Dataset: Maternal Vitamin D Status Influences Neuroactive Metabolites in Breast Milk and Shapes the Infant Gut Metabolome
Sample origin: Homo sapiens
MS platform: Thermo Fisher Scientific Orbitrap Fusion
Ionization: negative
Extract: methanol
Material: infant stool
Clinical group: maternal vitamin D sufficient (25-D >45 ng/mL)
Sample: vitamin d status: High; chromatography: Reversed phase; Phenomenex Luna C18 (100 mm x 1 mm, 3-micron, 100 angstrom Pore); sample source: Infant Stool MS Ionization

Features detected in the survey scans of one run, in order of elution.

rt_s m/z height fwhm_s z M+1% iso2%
174 131.0713 4.0e4 90 - - -
174 207.9312 6.3e4 20 - - -
174 121.0294 3.9e4 42 - - -
174 233.9308 2.4e4 30 - - -
174 244.9628 2.2e4 33 - - -
175 207.0510 2.2e4 16 - - -
175 337.0774 2.2e4 11 - - -
175 173.0568 5.7e4 14 - - -
176 275.9573 2.8e4 13 - - -
178 290.9683 2.1e4 25 - - -
179 617.2042 1.1e5 8 - - -
179 376.0858 8.7e4 11 - - -
179 426.0343 7.9e4 10 1 13 -
179 508.0634 3.8e4 10 1 17 26
179 245.9709 3.3e4 36 - - -
179 486.1464 2.7e4 9 1 24 -
179 407.0154 1.1e5 12 - - -
179 236.0234 1.1e5 18 - - -
179 408.0235 9.2e4 12 - - -
179 306.0830 2.8e4 11 - - -
181 239.0343 2.4e4 8 - - -
181 361.0098 6.9e4 12 1 12 -
181 167.9972 6.9e4 8 - - -
181 618.2076 2.7e4 8 1 23 -
181 308.1090 2.5e4 8 - - -
182 591.1773 6.6e4 12 1 27 -
182 253.0500 8.5e4 9 1 9 5
182 442.1201 7.4e4 9 1 18 -
182 115.0036 4.7e4 5 - - -
183 495.0317 2.2e4 10 - - -
183 135.0298 3.2e4 15 - - -
184 117.0192 5.0e4 5 - - -
184 352.8532 2.5e4 27 - - -
184 398.0937 2.3e4 12 - - -
184 115.0036 5.0e4 3 - - -
184 290.0881 4.5e4 16 1 18 -
186 145.0506 3.6e4 14 - - -
186 231.9313 6.3e4 13 - - -
186 232.9393 4.8e4 27 - - -
186 190.9285 4.4e4 27 - - -
186 196.0285 2.8e4 8 - - -
186 332.9786 2.6e4 12 - - -
187 146.9386 3.0e4 25 - - -
187 187.9414 2.6e4 12 - - -
188 105.0192 6.3e4 3 - - -
188 199.9694 1.0e5 8 - - -
188 117.0192 4.9e4 7 - - -
189 115.0036 5.3e4 6 - - -
189 396.9866 2.2e4 7 - - -
191 215.0328 1.1e5 3 - - -
191 221.9025 4.9e4 12 - - -
191 344.0750 4.1e4 7 1 14 28
191 361.0905 2.2e4 9 - - -
191 256.0595 6.3e4 11 - - -
191 524.1471 4.1e4 12 - - -
191 259.8762 3.1e4 8 - - -
191 258.0565 2.3e4 10 - - -
191 204.0044 2.0e4 11 - - -
192 257.8792 4.6e4 8 - - -
192 209.8338 4.0e4 8 - - -
192 125.8731 3.8e4 3 - - -
192 270.9109 2.8e4 10 - - -
192 199.0380 2.4e4 10 - - -
192 205.8397 1.3e5 8 - - -
192 215.0328 1.2e5 7 1 8 35
192 201.8022 9.0e4 7 - - -
192 193.8156 3.7e4 8 - - -
193 160.8421 9.6e4 8 - - -
193 162.8391 8.2e4 8 - - -
193 131.0713 4.3e4 13 - - -
193 261.0088 2.9e4 14 - - -
193 164.8362 2.5e4 8 - - -
193 127.8702 2.3e4 8 - - -
193 525.1407 6.7e4 12 - - -
194 215.8685 7.6e4 9 - - -
194 157.8631 2.1e4 8 - - -
194 207.8367 1.3e5 8 - - -
194 217.8655 4.5e4 9 - - -
195 117.0192 4.6e4 3 - - -
195 115.0036 4.2e4 5 - - -
195 225.8973 9.8e4 13 - - -
196 289.0235 4.3e4 11 1 9 -
196 227.8944 3.3e4 13 - - -
197 129.0557 8.1e4 49 - - -
197 144.0666 5.7e4 86 - - -
198 231.0180 5.1e4 10 - - -
198 145.0506 3.6e4 9 - - -
199 170.9969 9.4e4 2 - - -
200 201.0076 2.0e4 11 - - -
200 124.9913 6.2e4 3 - - -
201 245.0432 4.9e4 13 - - -
201 128.0353 4.5e4 11 - - -
201 191.0197 2.8e4 15 1 11 -
201 261.8510 2.7e4 33 - - -
202 207.9312 6.0e4 7 - - -
202 118.9985 5.8e4 29 - - -
204 207.9312 6.8e4 27 - - -
204 112.9855 5.1e4 48 - - -
204 124.9913 1.0e5 7 - - -
204 206.1033 2.7e4 14 - - -
